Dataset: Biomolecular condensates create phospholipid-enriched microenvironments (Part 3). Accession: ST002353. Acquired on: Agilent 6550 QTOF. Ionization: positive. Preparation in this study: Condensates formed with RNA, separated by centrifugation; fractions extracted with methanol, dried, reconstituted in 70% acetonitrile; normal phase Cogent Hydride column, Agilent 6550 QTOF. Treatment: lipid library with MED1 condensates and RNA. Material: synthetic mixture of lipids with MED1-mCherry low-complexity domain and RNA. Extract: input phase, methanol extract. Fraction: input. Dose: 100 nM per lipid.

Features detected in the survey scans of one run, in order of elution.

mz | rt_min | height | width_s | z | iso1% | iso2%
453.407 | 0.14 | 1.9e3 | 4 | - | - | -
240.168 | 0.16 | 1.9e3 | 17 | - | - | -
83.085 | 0.16 | 1.6e3 | 9 | - | - | -
287.236 | 0.16 | 1.6e3 | 5 | - | - | -
485.436 | 0.16 | 1.1e3 | 8 | - | - | -
415.320 | 0.16 | 9.7e2 | 7 | - | - | -
443.388 | 0.17 | 1.2e3 | 11 | - | - | -
421.404 | 0.19 | 1.5e3 | 15 | - | - | -
315.270 | 0.21 | 2.8e3 | 26 | - | - | -
343.264 | 0.21 | 1.8e3 | 9 | - | - | -
331.266 | 0.21 | 1.7e3 | 22 | - | - | -
384.277 | 0.21 | 1.5e3 | 10 | - | - | -
315.306 | 0.21 | 1.1e3 | 10 | - | - | -
427.395 | 0.22 | 1.5e3 | 6 | - | - | -
143.071 | 0.22 | 1.5e3 | 20 | - | - | -
299.193 | 0.22 | 1.4e3 | 10 | - | - | -
154.124 | 0.22 | 1.2e3 | 9 | - | - | -
407.387 | 0.22 | 1.2e3 | 21 | - | - | -
282.250 | 0.22 | 1.1e3 | 9 | - | - | -
509.460 | 0.22 | 1.1e3 | 4 | - | - | -
313.208 | 0.24 | 1.3e3 | 15 | - | - | -
113.096 | 0.26 | 1.6e3 | 21 | - | - | -
260.221 | 0.26 | 1.3e3 | 13 | - | - | -
419.315 | 0.26 | 1.2e3 | 10 | - | - | -
399.324 | 0.27 | 2.2e3 | 5 | - | - | -
321.279 | 0.27 | 1.4e3 | 10 | - | - | -
430.387 | 0.27 | 1.3e3 | 26 | - | - | -
415.324 | 0.27 | 1.2e3 | 6 | - | - | -
486.412 | 0.27 | 1.1e3 | 18 | - | - | -
301.256 | 0.29 | 2.2e3 | 26 | - | - | -
437.434 | 0.29 | 1.9e3 | 25 | - | - | -
296.264 | 0.29 | 1.5e3 | 8 | - | - | -
151.148 | 0.29 | 1.4e3 | 7 | - | - | -
293.174 | 0.29 | 1.3e3 | 13 | - | - | -
386.253 | 0.29 | 1.0e3 | 11 | - | - | -
445.365 | 0.29 | 9.1e2 | 8 | - | - | -
204.160 | 0.31 | 1.2e3 | 14 | - | - | -
381.301 | 0.32 | 1.7e3 | 16 | - | - | -
493.461 | 0.32 | 1.3e3 | 23 | - | - | -
407.352 | 0.32 | 1.3e3 | 12 | - | - | -
453.399 | 0.34 | 2.1e3 | 18 | - | - | -
287.241 | 0.34 | 1.9e3 | 21 | - | - | -
524.537 | 0.34 | 1.6e3 | 23 | - | - | -
259.208 | 0.34 | 1.5e3 | 26 | - | - | -
312.221 | 0.34 | 1.4e3 | 12 | - | - | -
268.234 | 0.34 | 1.4e3 | 11 | - | - | -
371.368 | 0.34 | 1.4e3 | 5 | - | - | -
413.416 | 0.34 | 1.4e3 | 11 | - | - | -
335.221 | 0.34 | 1.1e3 | 15 | - | - | -
250.180 | 0.36 | 1.3e3 | 10 | - | - | -
299.226 | 0.37 | 2.7e3 | 11 | - | - | -
441.369 | 0.37 | 1.4e3 | 9 | - | - | -
552.498 | 0.37 | 1.3e3 | 12 | - | - | -
385.386 | 0.37 | 1.2e3 | 11 | - | - | -
359.297 | 0.37 | 1.2e3 | 9 | - | - | -
223.205 | 0.37 | 1.1e3 | 17 | - | - | -
481.434 | 0.39 | 2.0e3 | 10 | - | - | -
425.335 | 0.39 | 1.6e3 | 16 | - | - | -
441.411 | 0.39 | 1.5e3 | 27 | - | - | -
479.445 | 0.39 | 1.2e3 | 8 | - | - | -
540.461 | 0.39 | 1.2e3 | 15 | - | - | -
472.363 | 0.39 | 1.2e3 | 13 | - | - | -
304.248 | 0.39 | 1.1e3 | 14 | - | - | -
239.237 | 0.41 | 1.5e3 | 22 | - | - | -
497.434 | 0.41 | 1.1e3 | 5 | - | - | -
498.415 | 0.42 | 1.7e3 | 23 | - | - | -
211.096 | 0.42 | 1.5e3 | 11 | - | - | -
170.089 | 0.42 | 1.4e3 | 9 | - | - | -
566.548 | 0.42 | 1.4e3 | 19 | - | - | -
285.177 | 0.42 | 1.3e3 | 13 | - | - | -
214.151 | 0.42 | 1.3e3 | 11 | - | - | -
481.460 | 0.42 | 1.3e3 | 11 | - | - | -
388.270 | 0.42 | 1.2e3 | 17 | - | - | -
416.300 | 0.42 | 1.2e3 | 22 | - | - | -
193.122 | 0.44 | 2.1e3 | 18 | - | - | -
411.319 | 0.44 | 2.0e3 | 19 | - | - | -
427.394 | 0.44 | 1.7e3 | 12 | - | - | -
313.211 | 0.44 | 1.7e3 | 7 | - | - | -
329.213 | 0.44 | 1.7e3 | 12 | - | - | -
254.219 | 0.44 | 1.6e3 | 10 | - | - | -
444.404 | 0.44 | 1.6e3 | 16 | - | - | -
455.385 | 0.44 | 1.5e3 | 12 | - | - | -
259.189 | 0.44 | 1.4e3 | 9 | - | - | -
212.171 | 0.44 | 1.4e3 | 12 | - | - | -
100.076 | 0.44 | 1.3e3 | 18 | - | - | -
443.352 | 0.44 | 1.3e3 | 13 | - | - | -
469.405 | 0.44 | 1.3e3 | 8 | - | - | -
306.246 | 0.44 | 1.1e3 | 7 | - | - | -
239.128 | 0.44 | 1.1e3 | 12 | - | - | -
195.101 | 0.47 | 1.7e3 | 24 | - | - | -
399.328 | 0.47 | 1.6e3 | 9 | - | - | -
232.190 | 0.47 | 1.6e3 | 22 | - | - | -
483.458 | 0.47 | 1.2e3 | 18 | - | - | -
357.354 | 0.47 | 9.1e2 | 6 | - | - | -
427.359 | 0.49 | 1.9e3 | 12 | - | - | -
383.288 | 0.49 | 1.7e3 | 8 | - | - | -
372.344 | 0.49 | 1.7e3 | 6 | - | - | -
165.127 | 0.49 | 1.6e3 | 4 | - | - | -
43.017 | 0.49 | 1.5e3 | 9 | - | - | -
455.426 | 0.49 | 1.5e3 | 5 | - | - | -
